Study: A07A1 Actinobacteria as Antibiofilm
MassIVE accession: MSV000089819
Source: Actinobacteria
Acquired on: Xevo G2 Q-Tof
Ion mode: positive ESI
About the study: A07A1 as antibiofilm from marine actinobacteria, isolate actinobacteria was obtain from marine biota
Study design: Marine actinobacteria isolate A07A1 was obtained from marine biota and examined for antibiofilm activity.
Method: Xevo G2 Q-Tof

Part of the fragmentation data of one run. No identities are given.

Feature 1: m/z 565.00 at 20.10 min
74.9559/16;77.0404/18;91.0540/17;93.0692/20;95.0862/43;97.0612/16;97.9692/36;107.0870/24
109.1003/30;113.9631/42;119.0848/26;126.9855/17;135.1157/17;137.0603/20;144.9176/16;149.0232/100
156.8705/18;165.0683/18;168.8633/15;172.8608/91;190.8760/22;233.0006/51;235.0194/29;281.0518/19
282.8062/15;367.1012/16;371.7973/36;408.1339/16

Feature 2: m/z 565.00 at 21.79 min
77.0404/15;95.0484/18;96.9547/16;96.9615/14;97.9692/29;100.9357/15;107.0866/12;109.1001/15
113.9629/24;117.0705/16;119.0872/16;133.9258/13;134.0926/13;135.0473/12;141.0680/14;144.8694/41
145.1019/16;145.8734/13;149.0237/80;150.9103/17;153.0923/12;162.8794/21;170.0019/13;172.8610/100
173.8734/23;234.8328/12;238.8274/12;318.7906/21

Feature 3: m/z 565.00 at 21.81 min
72.9382/18;81.0695/20;83.0485/15;93.0706/15;96.9610/29;97.9683/30;107.0860/15;113.9639/68
119.0852/15;121.0276/27;127.8821/13;128.9539/17;138.9709/13;141.9603/18;144.8683/13;145.8751/23
149.0095/18;149.0238/100;156.8667/13;170.8674/22;172.8633/60;173.8699/23;180.0188/13;201.0476/16
207.1026/14;218.8654/15;274.8108/13;341.0176/14

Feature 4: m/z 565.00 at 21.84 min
72.9375/16;81.0708/33;93.0709/31;96.9586/34;97.9670/46;101.0231/24;105.0712/16;107.0871/23
109.9804/18;110.0197/22;111.0527/20;113.9653/100;119.0853/23;121.0254/22;133.9151/17;137.9606/19
144.8667/23;149.0237/94;162.8764/30;172.8518/17;172.8617/91;190.8706/34;218.8713/16;274.7935/31
281.0521/43;283.0009/16;318.7908/31;318.8043/16

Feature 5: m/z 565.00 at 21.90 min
72.9359/34;77.0385/24;96.9623/22;97.9702/29;101.0245/18;105.0701/15;109.1008/17;111.0435/22
113.9615/45;117.0740/26;128.8703/19;133.1003/20;141.0055/15;143.0856/18;144.8674/25;149.0176/49
149.0266/46;156.9903/19;172.8613/100;173.8697/37;190.8730/25;201.0463/14;246.8623/16;248.9443/17
282.2238/15;318.7942/52;328.7755/15;431.7689/14

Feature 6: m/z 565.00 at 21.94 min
81.0710/17;83.0515/18;83.0857/21;84.9595/19;85.0659/15;95.0869/27;97.9683/38;105.0666/17
109.1016/28;113.9632/100;129.8790/17;129.8841/15;140.9996/16;144.8679/22;149.0231/66;149.0355/16
155.9872/17;162.8770/21;167.9166/15;170.8699/24;172.8579/44;172.8663/30;173.8710/18;190.8752/26
201.0418/21;206.9158/15;218.8645/22;318.7931/20

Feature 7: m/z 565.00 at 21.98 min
72.9367/14;73.0519/12;97.9680/31;101.0220/12;109.1008/12;111.0453/12;113.9637/40;117.9355/14
119.0861/16;127.8628/16;128.8731/19;135.1158/18;141.9578/18;143.0731/18;144.8682/15;149.0233/100
150.0260/19;151.0176/13;164.8732/13;172.8621/98;173.8710/15;190.9948/12;202.8757/21;207.0986/12
209.8716/13;246.8618/19;318.7895/20;372.8360/12

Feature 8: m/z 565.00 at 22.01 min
72.9382/14;83.0491/16;95.0860/24;96.9622/40;97.0669/22;97.9697/65;101.0237/25;105.0730/14
113.9649/36;114.9706/20;127.8670/23;128.8723/25;129.8786/22;132.9063/16;133.0118/17;149.0249/78
150.0293/19;159.0792/16;172.8633/100;173.8703/15;180.0297/16;190.8722/17;213.8661/14;233.8377/18
287.8593/14;318.7901/36;355.0690/14;363.7922/14

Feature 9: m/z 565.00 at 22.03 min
77.0394/16;81.0704/16;90.9471/12;95.0841/13;96.9608/19;97.9710/23;107.0903/16;110.0206/14
113.9639/28;113.9776/16;117.0701/13;122.9910/17;138.9855/18;139.9889/13;144.8686/14;149.0226/47
162.8773/13;170.8646/13;172.8629/100;185.9304/14;191.0001/22;201.0484/15;203.1477/15;204.8368/13
218.8682/12;274.8060/21;281.0445/12;290.7966/13

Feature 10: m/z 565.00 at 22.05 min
69.0707/20;73.0336/18;81.0714/17;91.0580/20;93.0684/17;95.0852/25;96.9638/18;97.9687/100
101.0230/45;109.1033/15;113.9627/66;117.0607/15;121.1024/14;127.9946/14;128.8723/25;141.9575/17
149.0254/92;168.9211/15;168.9977/15;171.8580/13;172.8628/86;192.0209/13;201.0968/15;215.9962/13
218.8728/15;281.0524/13;290.8008/23;318.7998/23

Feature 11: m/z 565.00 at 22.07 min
71.0861/18;84.9587/16;90.9487/13;91.0527/12;93.0686/30;97.9673/18;100.9322/15;105.0702/19
108.0674/12;110.0236/12;113.9629/23;114.9666/11;117.0690/18;119.0863/18;125.0969/11;129.8808/17
134.0945/12;137.0637/14;149.0212/100;153.0873/14;170.8674/13;172.8600/56;173.8647/17;194.0791/15
217.8506/15;233.8301/15;318.7909/13;363.7922/12

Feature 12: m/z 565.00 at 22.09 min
72.9371/19;81.0706/41;84.9593/37;96.9626/40;97.9694/20;101.0245/20;101.0598/16;105.0703/24
107.0847/17;109.1007/18;111.9718/22;113.9641/52;137.0601/30;137.0975/17;147.1141/16;149.0246/100
149.0948/26;150.0294/48;162.8747/24;172.8610/42;172.8688/23;173.0513/19;173.8681/34;198.0301/20
201.8661/21;272.8098/19;305.1233/19;363.2890/17

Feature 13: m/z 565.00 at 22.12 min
72.9369/21;81.0683/26;93.0688/14;96.9615/17;97.9683/43;100.9323/13;105.0697/13;113.9653/52
117.0720/16;121.1017/15;128.8715/25;129.8824/13;140.9638/14;144.9268/13;147.0640/18;149.0235/100
164.8768/15;172.8626/82;173.8717/16;183.0110/13;190.8754/18;191.1045/24;194.9256/15;201.0448/17
221.8845/14;274.8024/13;341.0195/14;450.2690/15

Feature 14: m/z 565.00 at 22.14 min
72.9382/14;96.9614/18;97.9683/36;109.0677/13;113.9649/33;114.9501/16;117.0667/12;121.0299/14
127.9922/12;128.8734/21;133.9269/23;134.0988/13;137.0583/14;141.9615/20;142.0778/13;147.1148/12
149.0101/13;149.0247/100;150.9133/15;159.1175/14;165.0691/15;172.8625/65;173.8686/12;189.0980/16
274.8039/12;292.9989/12;318.7947/20;363.7896/16

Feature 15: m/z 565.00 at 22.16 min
81.0726/19;95.0519/20;95.0855/31;96.9603/15;97.9687/27;101.0232/20;105.0689/25;109.0669/20
113.9632/38;116.9737/18;119.0868/20;121.0286/33;121.1019/26;131.9755/16;143.0871/17;143.8569/15
145.8773/16;149.0239/100;150.0264/20;171.8579/16;172.8642/84;173.8755/15;220.8807/15;233.0048/14
248.9964/15;281.0494/16;318.7863/14;341.0135/15

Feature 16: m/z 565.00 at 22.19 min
67.0591/11;72.9368/27;79.0556/13;81.0719/11;90.9467/12;93.0392/12;97.9706/11;101.0225/34
105.0685/18;107.0843/19;109.1054/14;113.9660/11;128.8739/15;129.8718/11;137.0599/14;149.0226/100
150.0237/26;151.0188/11;167.9153/12;172.8625/29;173.8695/23;201.0452/14;221.0819/13;229.8584/12
246.8077/16;246.8627/13;251.0067/11;281.0644/15

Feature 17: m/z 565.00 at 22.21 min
95.0853/15;96.9600/18;101.0239/19;107.0797/12;111.0450/17;113.9645/19;114.9509/12;116.0588/13
127.8633/12;129.1049/12;131.9194/11;138.9850/13;140.9997/13;141.9590/17;144.8685/16;145.8775/13
149.0219/100;149.0282/38;152.0636/14;162.8772/12;172.8604/47;173.8676/19;217.8599/12;221.1176/11
243.7811/13;318.7953/13;341.0144/13;462.2579/12

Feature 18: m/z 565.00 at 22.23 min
69.0707/17;93.0683/27;95.0500/18;95.0844/21;97.9690/39;105.0704/31;109.0991/53;113.9638/25
116.0621/16;123.0820/26;129.8722/18;144.8672/26;145.1025/19;149.0213/100;149.0282/33;156.8671/16
170.8678/36;171.8618/22;172.8630/74;173.8670/38;190.8719/16;201.8575/21;246.8595/16;290.7975/18
318.7793/19;318.7936/27;341.0265/23;456.9879/16

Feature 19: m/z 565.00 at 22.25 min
72.9377/25;81.0699/23;85.0269/16;96.9609/23;97.9688/17;109.1019/29;113.9633/57;113.9772/21
128.8687/21;133.1006/19;137.0577/15;138.0622/15;145.1008/15;145.8713/18;149.0238/100;150.0293/21
156.8853/21;156.9738/14;162.8784/33;172.8588/29;172.8658/22;173.8693/16;191.0090/17;233.8937/14
246.8038/16;267.0004/18;281.0534/15;289.8488/15

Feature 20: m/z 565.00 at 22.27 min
72.9372/26;77.0381/35;95.0504/41;97.9700/67;101.0216/52;111.0465/29;113.9635/45;121.1036/51
127.8665/42;127.9934/28;128.9513/28;129.8793/27;131.0853/31;132.9068/28;141.9587/28;149.0223/100
149.0421/25;150.0240/38;159.0240/24;162.8768/35;168.8693/47;172.8667/81;204.1468/36;221.0881/43
281.0517/27;319.7947/37;363.7967/26;380.8089/24

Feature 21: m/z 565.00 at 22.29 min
79.0558/38;83.0503/31;93.0711/45;97.9709/34;101.0254/53;105.0716/39;110.9676/31;111.0504/30
113.9640/52;115.0550/29;127.8638/32;128.8709/40;137.0555/34;141.9598/31;149.0243/100;151.0591/29
155.9837/35;168.8671/37;170.8675/36;172.8614/75;173.8659/35;190.8774/28;203.1185/35;218.8707/28
274.7971/53;274.8128/39;318.7896/31;318.8010/32

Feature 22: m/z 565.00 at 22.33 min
71.0885/20;77.0394/13;81.0735/10;91.0544/15;95.0479/9;95.0845/16;97.9710/18;101.0237/16
109.0968/12;109.9815/12;111.0480/16;113.9636/20;113.9709/16;135.1169/12;144.8656/10;149.0233/100
150.0298/19;156.8676/11;157.8770/15;170.0026/10;172.8586/15;172.8670/16;173.8726/15;179.8761/9
182.8695/10;218.8714/13;240.2169/10;341.0180/13

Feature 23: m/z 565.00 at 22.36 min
69.0697/17;72.9373/16;77.0402/15;81.0707/14;97.9685/28;109.0648/12;109.1056/20;113.9638/29
119.0866/19;121.0285/12;123.0769/12;127.8620/17;128.8754/19;129.8791/14;133.0643/14;135.1180/15
137.9623/12;141.0724/14;141.9592/24;144.8695/14;149.0232/100;150.9133/12;155.9823/20;167.9239/12
172.8618/42;209.8747/12;248.9935/22;337.1844/19

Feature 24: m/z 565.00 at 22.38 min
77.0436/11;79.0563/12;91.0565/15;92.9626/12;95.0877/31;101.0200/16;108.0812/12;113.9631/30
114.9645/11;121.0291/12;128.8720/14;133.1007/11;139.0698/11;142.0073/13;149.0247/100;162.8779/16
170.8682/14;172.8623/61;179.0611/13;190.8708/12;200.8822/12;215.0004/12;253.3016/12;281.0537/13
283.0525/11;308.1510/14;337.1848/13;341.0192/14

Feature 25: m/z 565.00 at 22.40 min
72.9372/23;81.0704/17;90.9463/15;96.9604/31;100.9316/30;101.0215/13;113.9609/40;129.8786/15
133.1030/17;134.0956/17;135.1179/22;138.9660/21;141.0475/13;141.9610/21;142.9784/13;144.8676/20
149.0213/100;150.0278/21;172.8603/43;183.0107/15;185.0910/13;190.8761/28;196.9913/14;221.0865/13
283.0887/13;321.2469/14;325.1878/13;350.1156/21

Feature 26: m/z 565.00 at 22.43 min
81.0709/18;88.9693/15;91.0554/26;96.9620/28;101.0261/22;105.0709/15;107.0833/14;109.1024/13
111.0440/13;111.8668/13;113.9632/18;121.0245/14;121.1015/41;132.9026/16;133.1001/29;137.0610/17
144.8670/14;145.0648/20;149.0237/100;150.0262/13;162.8757/15;169.9943/21;172.8638/41;218.8322/18
221.0626/12;224.0515/14;267.0057/12;274.8073/21

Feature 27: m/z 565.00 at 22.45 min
72.9369/54;73.0498/29;81.0733/27;89.9392/29;95.0837/40;97.9701/62;101.0237/53;105.0697/37
109.1018/27;111.0798/28;113.9634/43;114.9511/34;129.8827/35;133.1034/44;137.0349/33;137.0580/29
144.8676/34;149.0151/62;149.0270/80;165.0960/27;172.8551/29;172.8641/100;173.8650/44;184.8627/26
200.8787/29;221.1067/33;281.0352/29;289.8472/26

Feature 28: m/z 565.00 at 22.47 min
83.0847/15;89.9407/13;91.0546/11;95.0846/12;96.9537/13;97.9695/17;100.9320/11;101.0135/12
105.0723/14;107.0853/21;109.9781/11;111.8701/11;113.9544/12;113.9640/38;121.0287/19;129.0560/13
130.9671/10;137.0588/14;144.8683/13;146.1021/12;149.0231/100;167.9108/13;172.8645/25;173.8696/24
179.1001/13;217.8620/10;318.8002/36;363.7902/13

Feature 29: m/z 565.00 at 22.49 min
71.0511/11;84.9616/17;95.0883/17;96.9605/16;97.9727/15;101.0235/17;105.0277/13;111.0414/16
113.9639/36;115.0523/12;119.0833/12;128.8729/11;137.0979/12;138.0670/13;141.0005/16;145.0978/11
145.8697/14;149.0246/100;172.8577/37;172.8668/16;175.1534/11;190.8703/14;191.0029/11;201.0496/25
214.8231/12;257.1257/11;274.8066/28;462.7105/15

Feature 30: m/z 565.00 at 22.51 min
72.9381/9;91.0539/16;95.0505/13;96.9604/9;97.0651/9;106.9934/9;113.9654/25;114.9559/9
128.0619/15;128.8727/18;129.8811/14;131.9267/8;133.1036/10;144.8669/8;145.1013/14;147.1142/8
149.0243/100;150.0326/10;162.8778/8;172.8579/20;173.8714/10;197.9749/11;221.0834/11;228.7876/11
228.7995/11;281.0479/11;324.3119/10;344.2758/9

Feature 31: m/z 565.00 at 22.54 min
72.9360/15;78.9970/11;81.0690/14;93.0667/19;93.0735/20;95.0498/23;95.0863/10;96.9615/19
97.9676/24;109.9798/12;110.0214/10;113.9651/20;117.0700/13;121.0258/15;129.0708/11;135.0823/17
145.8736/12;149.0225/100;166.9943/11;172.8627/17;190.8741/12;201.0497/14;221.0860/11;249.8286/11
250.8172/11;267.0027/17;334.8396/10;355.0623/13

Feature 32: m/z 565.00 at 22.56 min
67.0561/10;77.0383/9;83.0506/9;95.0818/9;96.9623/10;97.9691/20;101.0253/8;106.0518/10
107.0867/10;113.9631/30;129.8776/11;133.1003/11;136.1168/11;137.9641/17;141.9586/9;149.0232/100
156.9753/10;157.9911/9;168.9185/12;172.8603/37;173.1297/18;177.0934/10;196.0009/10;207.0332/10
214.8339/11;246.8526/11;248.9870/14;375.2218/12

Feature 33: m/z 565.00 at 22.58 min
79.0553/26;83.0833/18;97.9690/35;107.0870/19;111.0521/19;113.9654/24;114.9470/18;117.0696/38
121.0274/21;122.0991/21;127.8805/21;131.0859/28;133.1032/26;135.0782/22;135.1177/22;137.0644/22
147.0496/20;149.0228/100;149.1316/23;152.0609/24;153.0544/22;172.8613/47;206.8542/18;242.7991/18
246.8255/19;248.9890/25;265.0139/32;318.7879/38

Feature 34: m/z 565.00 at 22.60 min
55.9352/17;72.9373/19;73.0295/15;83.0808/16;84.9559/22;95.0837/18;101.0230/16;101.0591/20
111.0434/22;113.9616/33;119.0864/17;126.9502/17;127.8667/17;129.8824/16;135.1162/15;140.9985/18
141.9589/21;149.0109/19;149.0243/100;154.0371/15;172.8570/64;172.8639/45;173.8685/20;201.0463/17
207.0324/18;230.8909/20;265.2019/21;281.0530/19

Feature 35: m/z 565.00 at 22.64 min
81.0286/13;95.0853/13;96.9595/28;97.9663/26;98.9875/14;101.0212/15;105.0682/13;113.9636/15
129.0548/14;129.0924/15;144.8649/24;145.0663/16;146.9691/13;149.0204/100;155.9881/14;159.0866/13
161.0280/14;162.8744/14;172.8593/54;183.0240/13;190.8712/14;209.0003/17;232.8238/13;240.1924/12
242.0871/13;245.1586/16;273.7863/14;318.7888/32

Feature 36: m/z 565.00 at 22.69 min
91.0553/23;93.0695/11;97.9707/20;101.0213/14;101.0593/15;104.1117/9;105.0680/10;109.0989/16
111.0442/17;113.9637/18;117.0705/18;119.0849/9;128.8730/36;136.0839/11;137.0579/15;141.9632/10
141.9714/11;149.0219/100;149.9071/11;162.8770/10;172.8607/39;173.0001/11;173.8645/10;201.8962/10
215.1740/9;363.7886/10;418.7708/11;480.7575/11

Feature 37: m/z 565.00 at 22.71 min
72.9382/14;73.0488/28;77.0392/24;95.0456/15;96.9368/15;96.9633/24;97.9676/25;100.9307/20
110.0685/14;113.9646/40;121.0265/25;121.0662/18;135.9944/18;139.0931/16;147.0797/24;149.0232/100
155.0868/24;172.8559/16;172.8641/28;173.8690/20;201.0458/15;201.8634/18;213.8143/14;272.8002/17
291.9758/16;311.1606/18;311.1712/14;352.3416/16

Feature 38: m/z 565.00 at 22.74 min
72.9372/15;79.0534/12;91.0556/16;95.0863/22;96.9625/20;97.0663/15;97.9674/11;105.0676/12
109.0998/12;113.9628/12;114.9490/11;115.0540/23;119.0853/11;121.0251/16;121.0640/15;129.9010/14
132.9038/11;133.1037/15;133.9199/11;138.9856/11;149.0225/100;172.8624/51;187.0357/12;189.0260/12
265.0246/13;274.8158/11;429.3097/12;548.5939/11

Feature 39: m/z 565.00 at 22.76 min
67.0552/19;81.0686/22;91.0540/21;96.9707/17;97.9625/23;100.9327/22;101.0233/20;101.0278/15
107.0825/17;109.1002/15;113.9645/31;131.0840/23;134.0969/18;136.9542/22;145.8777/17;149.0221/100
166.9373/14;172.8623/40;173.8669/32;177.0736/14;193.8247/14;217.8570/27;248.0270/16;250.1574/15
274.8027/27;281.0591/19;292.8270/14;392.6902/14

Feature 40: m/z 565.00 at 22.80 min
91.0542/25;96.9608/34;97.9687/33;109.1025/23;113.9627/48;117.0731/13;119.0867/21;121.1005/14
128.8688/14;130.9777/14;131.9059/17;137.0585/24;141.9565/27;144.8659/21;144.9202/19;148.9418/18
149.0229/100;149.0441/14;150.0257/14;157.8731/18;172.8628/39;173.8704/22;204.9570/16;208.9512/14
220.8293/17;274.7988/20;281.0519/19;341.0196/13

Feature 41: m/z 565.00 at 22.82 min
71.0854/26;84.9626/22;88.0730/20;93.0689/28;103.0559/22;109.0997/40;115.9803/22;117.0701/29
119.0878/21;128.0630/22;128.9490/21;133.1029/23;149.0225/98;149.0292/58;172.8477/20;172.8623/100
173.8722/22;176.9868/21;179.9873/21;189.0990/22;190.8726/25;204.9629/21;229.8876/24;248.9873/22
251.0712/22;282.9332/23;283.0491/22;317.8057/20

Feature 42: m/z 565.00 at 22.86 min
81.0722/33;94.9648/36;95.0855/44;96.9362/20;108.0783/19;127.8650/25;128.8727/23;131.0756/24
134.0995/26;134.9546/19;137.0598/35;149.0182/85;149.0249/100;154.0845/19;159.1162/42;161.0924/35
163.0762/19;171.0277/20;172.8587/98;183.1262/22;191.1449/19;207.0325/34;218.8348/19;221.8396/24
246.8064/23;318.7855/23;394.3515/32;558.1179/20

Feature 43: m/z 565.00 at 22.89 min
72.9381/13;74.0976/15;77.0403/14;81.0700/26;90.9487/13;93.0702/24;95.0892/16;97.9696/13
98.9807/12;113.9634/25;114.9718/12;117.0749/13;121.0282/17;121.0985/24;133.1028/14;146.0370/11
149.0247/100;172.8622/25;205.0155/11;207.0339/13;216.0415/12;238.1551/12;246.8040/13;248.9895/11
266.9974/17;277.1159/11;341.0166/21;493.0142/12

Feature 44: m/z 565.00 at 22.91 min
72.9379/25;79.0561/35;84.9596/35;96.9588/26;97.9694/35;98.9571/21;105.0678/31;107.0843/22
117.0713/30;119.0050/21;119.0877/30;128.8734/35;133.1010/21;138.9806/21;141.9732/25;149.0224/100
151.0256/23;162.8757/21;168.8697/21;170.8697/23;172.8614/66;177.1215/22;201.0373/21;202.8222/24
237.7391/26;248.9887/35;274.8078/21;282.0511/22

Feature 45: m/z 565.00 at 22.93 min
95.0856/48;97.1025/38;97.9686/23;101.0234/32;105.0700/23;111.0453/25;113.9631/89;117.9329/24
119.0862/45;121.0286/25;132.9678/34;140.9989/24;142.9803/26;145.0664/35;146.0040/26;149.0249/100
150.9100/25;151.0291/34;161.1375/31;166.9436/25;172.8571/43;172.8647/41;201.0471/44;207.0672/25
217.8540/26;248.9881/24;318.7850/31;342.0238/24

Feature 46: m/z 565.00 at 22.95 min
69.0693/8;72.9365/11;79.0519/11;81.0693/12;95.0855/10;96.9595/14;97.9663/10;101.0268/8
107.0852/8;111.0420/7;114.9502/7;121.0264/9;128.8717/14;129.8784/12;133.0896/9;141.9565/9
149.0219/100;167.9180/7;170.8622/7;172.8487/11;172.8596/22;173.8693/10;196.0036/8;289.2527/9
298.7881/7;317.9393/7;371.7921/8;443.0778/9

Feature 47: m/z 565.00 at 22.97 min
71.0890/17;72.9345/20;79.0540/32;81.0712/25;84.9591/16;95.0844/21;97.1004/15;97.9689/21
101.0251/35;105.0353/20;105.0673/27;113.9650/46;114.9483/16;117.0727/15;128.8723/16;128.9534/15
129.0540/16;145.8735/20;149.0238/100;150.0267/15;172.8625/45;183.0364/15;185.1322/15;205.0928/19
217.8631/18;246.8650/15;281.0476/21;309.3518/22

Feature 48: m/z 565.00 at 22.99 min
71.0866/22;72.9362/21;97.9648/20;97.9694/22;101.0242/34;109.0997/26;113.9629/41;121.0316/36
122.0419/25;130.0693/34;137.9641/21;144.0934/20;149.0229/100;163.0768/20;165.0920/22;167.9172/30
172.8470/24;172.8581/38;176.8875/21;176.9960/20;190.8755/21;192.0648/21;201.8630/22;203.1491/20
204.8378/30;246.8049/20;272.8157/21;557.6138/20
